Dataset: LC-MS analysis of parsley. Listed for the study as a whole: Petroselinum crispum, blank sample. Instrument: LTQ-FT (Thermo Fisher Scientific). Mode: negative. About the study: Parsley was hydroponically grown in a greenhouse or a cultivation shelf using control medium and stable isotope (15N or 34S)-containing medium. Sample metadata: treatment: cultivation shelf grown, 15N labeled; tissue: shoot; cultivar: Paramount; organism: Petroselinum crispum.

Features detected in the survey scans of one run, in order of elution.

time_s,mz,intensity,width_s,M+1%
1745,609.1655,2.2e4,16,21
1747,601.2123,7.3e4,14,21
1747,789.3050,4.1e4,16,32
1747,679.2133,3.3e4,14,25
1747,935.1993,2.6e4,16,30
1750,697.2931,5.8e4,11,26
1750,479.1412,4.0e4,16,21
1750,725.2283,3.2e4,16,36
1750,433.1356,2.7e4,16,17
1750,649.2253,2.5e4,18,29
1752,353.1454,7.3e4,16,14
1752,449.2032,2.7e4,13,18
1763,351.1295,5.4e4,21,16
1770,537.1824,7.7e4,14,22
1770,491.1769,2.4e4,14,30
1770,715.3026,2.1e4,19,32
1772,363.1660,5.0e4,16,20
1772,497.1875,4.8e4,16,17
1772,426.1615,2.1e4,19,15
1775,583.2736,1.1e5,14,23
1777,643.2817,2.2e4,18,26
1777,219.1003,2.1e4,14,-
1779,795.2927,3.5e4,14,35
1781,945.3090,2.2e4,11,43
1784,455.1769,2.9e4,16,17
1786,565.1409,7.5e4,14,22
1786,494.1150,2.3e4,14,40
1788,651.2266,1.1e5,16,28
1788,253.0929,4.2e4,36,-
1793,529.2268,2.2e4,13,22
1795,279.1085,3.3e4,31,-
1795,219.1004,2.9e4,14,11
1797,509.1874,4.0e4,14,22
1797,439.2080,2.3e4,14,18
1800,727.1928,8.7e4,21,31
1800,421.0445,2.2e4,20,17
1802,391.1609,3.4e4,35,20
1804,341.0910,8.5e4,14,11
1807,773.2174,1.1e5,9,31
1807,565.1409,7.1e4,16,26
1807,494.1150,2.3e4,16,-
1809,375.1659,9.3e4,15,14
1809,711.2351,4.5e4,16,28
1809,501.2189,2.3e4,29,25
1813,507.2082,2.5e4,12,21
1817,533.1510,6.0e4,16,25
1823,839.3186,2.2e4,12,40
1826,253.0929,4.1e4,16,9
1832,775.3238,6.3e4,13,35
1832,513.1825,2.5e4,15,25
1834,753.2494,2.3e4,11,26
1836,375.0931,5.4e4,16,17
1836,329.0878,4.4e4,16,14
1836,253.0929,3.5e4,9,13
1838,741.2457,1.0e5,11,32
1838,843.2765,8.0e4,14,38
1838,899.3034,7.3e4,12,34
1838,301.0564,6.6e4,11,14
1838,861.2639,3.2e4,14,37
1841,823.3437,1.2e5,14,39
1841,887.3025,1.0e5,13,40
1841,533.1511,4.6e4,16,24
1841,725.2508,2.5e4,14,35
1843,411.1870,2.7e4,16,-
1843,843.3131,2.5e4,13,30
1845,253.0929,4.0e4,28,-
1849,413.1663,1.0e5,13,17
1849,367.1608,2.5e4,13,-
1851,779.3186,7.2e4,15,39
1851,707.2980,5.7e4,13,26
1856,861.2643,3.4e4,13,-
1856,873.2870,2.8e4,15,36
1858,741.2457,8.4e4,13,29
1858,649.2111,6.8e4,13,27
1858,545.1725,6.6e4,17,-
1864,427.1819,4.1e4,15,17
1869,469.1561,5.0e4,13,22
1869,449.2028,3.8e4,17,22
1871,301.0563,6.3e4,18,13
1873,483.1353,9.8e4,14,19
1875,447.1142,1.0e5,14,19
1878,461.1299,4.2e4,16,20
1882,253.0929,3.6e4,33,-
1887,621.1667,5.1e4,14,26
1887,409.1713,3.8e4,21,17
1889,437.1298,9.4e4,17,18
1889,391.1244,2.5e4,17,17
1892,505.1563,2.3e4,17,32
1899,393.1765,6.9e4,72,16
1901,523.2032,4.3e4,22,23
1904,653.2659,2.2e4,14,35
1906,253.0928,3.6e4,12,10
1906,475.1092,3.5e4,14,22
1909,411.1506,9.6e4,17,15
1909,365.1452,3.0e4,17,16
1909,469.1561,2.7e4,32,-
1911,627.1564,4.6e4,33,31
1911,377.1816,2.9e4,19,19
1913,507.2082,4.9e4,14,26
1916,449.1665,3.9e4,37,21
